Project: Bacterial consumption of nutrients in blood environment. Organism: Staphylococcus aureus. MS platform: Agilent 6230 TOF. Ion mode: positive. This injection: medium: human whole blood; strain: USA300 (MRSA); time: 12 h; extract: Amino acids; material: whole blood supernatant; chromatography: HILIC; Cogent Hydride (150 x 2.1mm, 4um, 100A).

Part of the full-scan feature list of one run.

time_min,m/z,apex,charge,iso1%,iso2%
11.38,75.102,2.9e5,-,-,-
11.38,132.142,1.0e5,-,-,-
11.38,213.129,5.0e4,1,15,-
11.40,141.116,1.5e5,-,-,-
11.41,123.066,3.3e5,-,-,-
11.41,121.020,2.5e5,-,-,-
11.41,132.007,8.8e4,1,5,-
11.41,199.113,7.2e4,-,-,-
11.41,162.083,5.0e4,-,-,-
11.41,171.191,4.8e4,-,-,-
11.43,87.093,6.0e4,-,-,-
11.45,190.049,6.7e4,-,-,-
11.45,149.021,4.3e4,-,-,-
11.46,247.163,5.3e4,1,16,-
11.50,131.116,7.9e4,-,-,-
11.50,83.061,5.1e4,-,-,-
11.51,131.165,1.6e5,-,-,-
11.51,147.102,4.8e4,-,-,-
11.53,171.190,5.0e4,-,-,-
11.55,230.191,1.1e6,1,13,1
11.60,132.005,8.8e4,-,-,-
11.60,173.033,6.0e4,-,-,-
11.63,130.162,1.5e6,-,-,-
11.65,90.978,1.2e5,-,-,-
11.65,178.126,4.3e4,-,-,-
11.66,229.154,1.2e5,-,-,-
11.68,101.074,3.3e5,-,-,-
11.73,156.079,2.7e5,1,11,-
11.73,266.164,4.1e4,-,-,-
11.76,200.179,5.1e4,1,15,-
11.78,229.158,1.1e5,1,19,-
11.86,133.098,8.9e5,-,-,-
11.86,94.066,1.4e5,-,-,-
11.86,116.072,1.1e5,-,-,-
11.86,70.066,4.8e4,-,-,-
11.88,309.170,7.2e4,-,-,-
11.88,191.080,5.7e4,-,-,-
11.93,175.121,2.0e5,-,-,-
11.93,194.121,5.3e4,-,-,-
11.98,149.130,2.3e5,1,13,-
11.98,121.118,5.7e4,-,-,-
11.98,359.170,5.5e4,1,22,-
12.00,147.115,6.5e6,1,8,-
12.00,84.081,3.9e5,1,7,-
12.00,130.088,3.4e5,-,-,-
12.00,170.095,2.5e5,1,11,-
12.00,527.256,7.8e4,1,24,-
12.00,169.095,7.8e4,-,-,-
12.00,129.103,6.6e4,-,-,-
12.00,315.203,5.5e4,1,22,-
12.01,189.137,2.8e5,1,11,5
12.01,192.078,3.8e4,-,-,-
12.03,161.131,1.1e5,-,-,-
12.05,203.153,2.2e5,1,11,3
12.05,383.153,6.1e4,-,-,-
12.05,200.179,5.1e4,-,-,-
12.05,143.120,4.7e4,-,-,-
12.10,173.079,6.9e4,-,-,-
12.10,120.109,5.1e4,-,-,-
12.10,181.107,3.8e4,-,-,-
12.11,110.021,1.2e5,-,-,-
12.11,89.508,6.5e4,-,-,-
12.13,83.048,6.0e4,-,-,-
12.26,168.053,1.0e5,-,-,-
12.26,184.550,5.8e4,-,-,-
12.26,176.042,4.6e4,-,-,-
12.28,193.059,4.1e4,-,-,-
12.30,185.068,2.8e5,-,-,-
12.30,226.094,1.4e5,-,-,-
12.30,112.061,1.1e5,-,-,-
12.30,231.109,7.4e4,-,-,-
12.30,228.101,5.4e4,-,-,-
12.31,243.105,1.8e5,-,-,-
12.31,127.030,9.8e4,-,-,-
12.31,214.095,6.1e4,-,-,-
12.31,187.074,5.2e4,-,-,-
12.31,227.091,4.7e4,-,-,-
12.31,135.015,4.2e4,-,-,-
12.31,83.058,4.1e4,-,-,-
12.33,245.119,7.6e4,-,-,-
12.40,221.561,4.8e4,-,-,-
12.41,201.047,9.3e5,1,9,-
12.41,242.074,8.7e5,-,-,-
12.41,143.003,6.2e5,1,6,3
12.41,225.058,3.6e5,-,-,-
12.41,184.031,3.4e5,-,-,-
12.41,230.074,1.2e5,-,-,-
12.41,213.056,8.3e4,-,-,-
12.41,192.540,7.8e4,-,-,-
12.41,125.987,6.5e4,-,-,-
12.41,272.965,4.5e4,-,-,-
12.41,317.131,3.9e4,-,-,-
12.43,84.960,1.5e5,-,-,-
12.43,331.007,1.0e5,1,13,-
12.43,122.548,8.9e4,-,-,-
12.43,167.016,5.9e4,-,-,-
12.43,61.008,5.5e4,-,-,-
12.43,172.028,5.4e4,2,15,-
12.43,313.991,5.3e4,-,-,-
12.45,259.089,1.0e6,1,13,-
